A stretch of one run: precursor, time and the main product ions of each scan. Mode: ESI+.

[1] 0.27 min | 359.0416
strong (>30%): 359.0427
medium (5-30%): 204.0215 269.0448 301.0331
weak (<5%): 131.9993 134.0182 135.0032 138.0507 160.0371 171.9855 172.9771 187.0446 189.0654 191.0343 199.9880 200.0299 201.0632 201.0844 205.0261 249.9557 252.8991 255.0409 257.0163 257.0479 261.0400 262.9801 270.0502 271.0574 287.0628 313.0097 315.0472 316.0393 341.0439 356.9620 357.0220 357.2164

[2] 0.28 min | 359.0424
strong (>30%): 359.0426
medium (5-30%): 199.9882 269.0467 301.0323
weak (<5%): 134.0112 146.0223 165.9904 178.0456 189.0438 189.0696 201.0826 204.0169 206.0212 226.0078 232.8182 242.0134 242.8666 252.1777 255.0329 257.0502 258.0576 270.0527 287.0578 301.3270 302.0518 313.0439 315.0454 323.0203 357.0714

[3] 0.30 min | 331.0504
strong (>30%): 331.0517
medium (5-30%): 287.0546 305.0654
weak (<5%): 137.0398 144.0189 150.9955 156.0143 164.9190 165.0313 182.0076 198.9455 198.9853 199.0353 203.0525 207.0443 213.0536 221.0276 225.0533 243.0663 256.2878 261.0773 262.9799 269.0378 270.0450 272.0226 286.9685 288.0554 288.1582 296.9296

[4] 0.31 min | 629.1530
strong (>30%): 337.0602
medium (5-30%): 315.0798 338.0628 629.1550

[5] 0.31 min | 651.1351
strong (>30%): 315.0781 359.0423 651.1350
medium (5-30%): 316.0835 360.0428
weak (<5%): 203.0521 317.0887 337.0597 438.9840

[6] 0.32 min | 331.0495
strong (>30%): 331.0508
medium (5-30%): 198.0090 199.0755 225.0553 247.0507 261.0802 287.0494 287.1520 305.0642
weak (<5%): 120.0008 124.0424 151.9491 158.0125 162.9527 163.0476 179.0477 181.0626 204.0139 207.0538 211.0666 234.9288 243.0637 245.0365 245.0753 254.0371 262.0753 270.0414 288.1476 289.0643

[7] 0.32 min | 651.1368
strong (>30%): 315.0791 359.0409
medium (5-30%): 316.0827 317.0814 360.0454 651.1354
weak (<5%): 269.0468 301.0409 337.0487

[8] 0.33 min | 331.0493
strong (>30%): 331.0524
medium (5-30%): 169.0340 207.0428 225.0553 243.0657 287.0563 305.0591
weak (<5%): 147.0203 176.0177 177.9895 199.0814 203.0475 211.0321 231.0305 240.7459 241.0048 245.0418 246.0567 251.0349 257.0171 261.0691 262.9552 263.0812 274.0311 282.8139 288.0565 306.0590 316.3236 323.0773

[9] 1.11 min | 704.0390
strong (>30%): 644.0158
medium (5-30%): 214.9175 645.0084 671.0386
weak (<5%): 500.7895 537.1267 562.0222 582.5896 583.1638 587.1966 587.7911 596.8497 631.9771 643.8376 646.0465

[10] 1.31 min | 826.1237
strong (>30%): 188.0704 622.0260
medium (5-30%): 115.0517 191.0056 205.0947 249.0641 351.9586 361.0075 369.9152 385.0339 415.9678 455.0832 558.0386 600.7436 617.8139 623.0309 644.0020 822.3616
weak (<5%): 227.0737 382.8994 400.0011 454.9359 533.7075 548.9135 600.1157 713.7531 766.2327

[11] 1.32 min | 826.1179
strong (>30%): 622.0263
medium (5-30%): 188.0686 205.0938 539.9928 623.0430 644.0185
weak (<5%): 132.9739 175.0296 206.1042 338.0628 469.1314 495.0615 579.0081 624.0391 639.7575 644.0745 793.9105 795.1507

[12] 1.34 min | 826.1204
strong (>30%): 622.0302
medium (5-30%): 146.0607 188.0695 205.0975 206.0670 376.9477 438.0550 621.1352 621.9392 624.0327 627.1098 644.0286 645.0278 664.8898 727.3116 791.0010
weak (<5%): 249.0821 273.8105 540.0125 566.8886 622.9868 623.0206 823.7999

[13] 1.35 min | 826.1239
strong (>30%): 188.0683 205.0978 622.0320
medium (5-30%): 206.0981 249.0623 393.9584 464.0681 540.0037 554.7599 617.0757 623.0402 644.0045
weak (<5%): 477.9890 511.0850 542.8751 552.9006 606.9650 621.9500 667.0800 699.1761 731.1577 783.0109 786.0815

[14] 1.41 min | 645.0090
strong (>30%): 436.9514 645.0106
medium (5-30%): 209.9883 249.0431 428.9079 433.0273 447.1292 565.3426 589.0645

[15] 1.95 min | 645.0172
strong (>30%): 200.8571 408.8819 415.8607 450.9312 528.0166 553.9471 561.9207 562.6621 576.7226 588.8558 624.2224

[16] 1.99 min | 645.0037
strong (>30%): 247.0004 318.9333 389.9427 410.7428 449.6805 455.0627 474.8964 506.9373 510.9822 549.9741 589.8328 627.7482

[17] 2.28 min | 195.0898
strong (>30%): 135.0413 138.0647 154.9583 170.9852

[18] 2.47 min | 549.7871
strong (>30%): 549.7872
medium (5-30%): 159.0874 165.0752 175.1205 293.0063 296.1478 306.1207 324.1019 324.1414 340.2253 401.2869 411.0014 444.2864 450.4829 482.9435 498.3001 517.2438 535.2417 544.2477
weak (<5%): 348.1202 415.0316 505.9633 532.7883

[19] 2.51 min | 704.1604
strong (>30%): 644.0103
medium (5-30%): 83.0210 126.0568 186.0686 197.0412 201.1202 204.0878 211.0384 246.1736 274.0961 281.1471 300.1198 307.1709 322.1325 384.2307 413.2151 420.2408 429.2478 438.8968 444.9839 492.7808 522.2935 590.2320 609.0731 639.3477 643.9285 645.0196 655.4078
weak (<5%): 310.9633 420.7332 428.2463 447.2321 454.8536 552.8726 602.7917 646.0148

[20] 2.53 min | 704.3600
strong (>30%): 644.0161
medium (5-30%): 128.0648 158.9614 169.1275 175.0326 181.0853 186.0751 224.8997 254.1501 274.0914 275.1028 366.2022 384.7108 392.8647 415.0169 421.2394 455.7509 540.8732 621.3465 645.0025 645.0458
weak (<5%): 322.8442 329.1852 360.9383 466.9181 545.8790 548.9956 576.2695 586.6873 636.2921 643.9148 647.8885 667.8787 678.9824 679.9718 690.3256

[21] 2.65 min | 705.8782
strong (>30%): 644.0182 645.0181
medium (5-30%): 83.0221 173.1224 201.1223 209.0808 250.9070 276.1647 279.0942 385.2264 394.8006 428.2487 437.2437 464.8119 472.9417 488.9226 524.2612 540.3044 556.0070 566.2655 568.9955 583.9187 586.2659 592.2527 605.1701 611.8330 622.7404 647.9843 703.2418
weak (<5%): 499.4837 519.7925 584.8602 586.7032 646.0228 649.4515 681.9161

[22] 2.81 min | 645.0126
strong (>30%): 80.9417 110.9781 120.9833 135.0093 147.0772 213.1032 226.9497 273.9949 306.0013 358.7806 376.1827 385.9270 389.9675 398.8216 455.0765 490.7351 498.8595 500.8822 511.7989 522.7860 551.2156 554.9300 564.9408 580.0078 583.0315 585.2322 600.8513 642.0787 645.0117

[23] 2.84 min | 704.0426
strong (>30%): 644.0074
medium (5-30%): 80.9530 132.0745 134.9979 380.7561 476.8997 529.3014 565.1156 580.7560 602.8965 605.6061 614.9224 619.8154 629.9987 633.0558 645.0174 647.0231 701.4850

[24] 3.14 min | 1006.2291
strong (>30%): 644.0140
medium (5-30%): 237.1332 280.1662 290.9325 344.8508 366.1342 410.0307 428.9139 454.1251 493.2763 512.8422 513.2513 551.2328 573.7867 610.7150 643.9390 644.9478 731.7423 732.8320 748.7513 763.1050 770.6380 777.4387 780.6596 843.0004 865.7923 867.1188 886.9258 891.0662 903.7168 912.0270 937.2635 967.8229 995.6049 996.5826 1001.4875

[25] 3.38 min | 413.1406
strong (>30%): 142.9385
medium (5-30%): 135.0057 184.9510 198.1135 238.9168 282.0043 297.2221 334.9072 346.0805 371.0414 373.2509 405.1103 413.1369
weak (<5%): 196.9433

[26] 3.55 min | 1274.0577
strong (>30%): 684.8693 950.8503 1145.7659 1231.3534 1238.0114 1247.5443 1252.7983 1257.1641 1258.3848 1260.5508 1262.1187 1262.4216 1262.8016 1263.0752 1263.3375 1264.1868 1264.5872 1265.1898 1265.3840 1266.7753 1268.3809 1269.5845 1274.0447

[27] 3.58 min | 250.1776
strong (>30%): 250.1755
medium (5-30%): 75.9002 224.0253 234.9134

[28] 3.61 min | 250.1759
strong (>30%): 250.1771
medium (5-30%): 80.9381 136.0113 152.0523 181.1067 188.1524 205.1238 246.0574

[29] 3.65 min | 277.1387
strong (>30%): 277.1388
medium (5-30%): 113.0968 194.9344 201.0947 250.9311
weak (<5%): 191.0480

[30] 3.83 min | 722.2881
strong (>30%): 299.1387 418.1410
medium (5-30%): 80.9463 159.0880 187.1075 234.8422 239.0526 287.1385 300.1361 312.1686 361.7552 364.9424 368.8766 376.1519 396.2450 406.1393 407.1483 422.9367 445.1937 449.0543 467.1763 505.1341 535.2914 564.7262 584.8306 599.0330 603.9935 620.9615 628.9763 657.0071 660.3080 669.5651 687.2885 704.2924 705.2833 706.2885

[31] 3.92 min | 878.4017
strong (>30%): 308.1244
medium (5-30%): 195.0713 249.1199 291.1281 309.1302 310.2128 326.1319 348.1511 451.1603 493.8567 506.0774 521.1500 548.7545 593.2742 596.1619 605.5995 610.1519 628.6669 647.1775 649.8873 653.4418 661.9489 685.1895 704.2896 706.7774 716.2090 792.9305 796.7302 812.9764 815.3785 816.6710 846.7316 853.0015 859.9548 872.9418 873.4681

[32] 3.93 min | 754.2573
strong (>30%): 299.1362 584.2614
medium (5-30%): 135.0014 176.0308 200.9608 271.1097 272.1073 286.1318 287.1371 300.1343 450.1133 451.1127 468.1248 472.1755 515.8492 524.7916 560.7474 584.2076 585.2751 586.2688 651.0330 704.1010 726.9495 736.2497 754.2545
weak (<5%): 146.9068 198.8640 279.1120 304.9373 329.0852 348.1077 468.0719 469.1273 484.0404 615.2221 648.0679

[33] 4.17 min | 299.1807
strong (>30%): 299.1804
medium (5-30%): 76.9690 165.0904 214.1381 259.0212 271.1527 273.0210
weak (<5%): 160.0537 224.0821 280.2281

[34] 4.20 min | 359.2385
strong (>30%): 359.2366
medium (5-30%): 148.0029 322.8680 340.2420 343.2187
weak (<5%): 175.1477

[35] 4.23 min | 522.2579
strong (>30%): 481.2323 522.2567
medium (5-30%): 86.0955 121.0990 133.0990 149.1341 155.1033 161.1302 167.9741 171.1156 173.0154 184.0732 196.9757 215.1813 216.0605 228.0931 262.8293 265.0794 311.2372 337.2468 339.2479 383.2490 385.2675 401.2611 426.6901 430.5177 436.5250 461.1906 463.2197 466.0604 477.2901 480.9631 482.2317 508.2825 519.3636 520.3312

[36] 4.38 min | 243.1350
strong (>30%): 243.1349
medium (5-30%): 116.9706 200.0286 240.9319

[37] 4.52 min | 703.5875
strong (>30%): 184.0714 703.5865
medium (5-30%): 83.0221 185.0765 198.9483 258.1100 278.8215 299.1406 428.1037 434.8484 438.3322 521.1469 536.8842 549.7144 565.6578 581.8239 639.2899 644.0027 661.7136 661.8705 700.3356
weak (<5%): 97.1207 158.9551 440.6597 464.2232 493.2507 568.0901 590.8318 647.1733 655.2434 666.1868 698.7551

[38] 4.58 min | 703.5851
strong (>30%): 184.0712
medium (5-30%): 175.0334 185.0809 263.2406 294.8686 317.0329 421.2262 434.8617 441.9762 498.7598 501.0661 547.7134 560.2201 612.0522 624.7015 644.0139 645.0538 646.0265 664.0195
weak (<5%): 426.8070 470.8651 526.1886 594.7062 623.0012 630.7495 643.1915 660.0696

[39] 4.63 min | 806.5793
strong (>30%): 184.0735
medium (5-30%): 146.9752 324.8497 405.1744 415.8182 427.0765 443.1690 467.0201 488.9217 490.9925 496.0806 525.3151 593.6319 598.9138 647.0604 680.6234 696.9629 704.9670 724.9555 728.5256 746.4762 753.0373 804.5156
weak (<5%): 432.7569 723.7578

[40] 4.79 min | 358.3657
strong (>30%): 358.3674
medium (5-30%): 113.1253 143.0490 256.0492 300.8302 312.7791 340.3513 351.1856 356.1237
weak (<5%): 315.8643

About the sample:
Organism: Homo sapiens
Acquired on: maXis
Study: DrugMetabolism
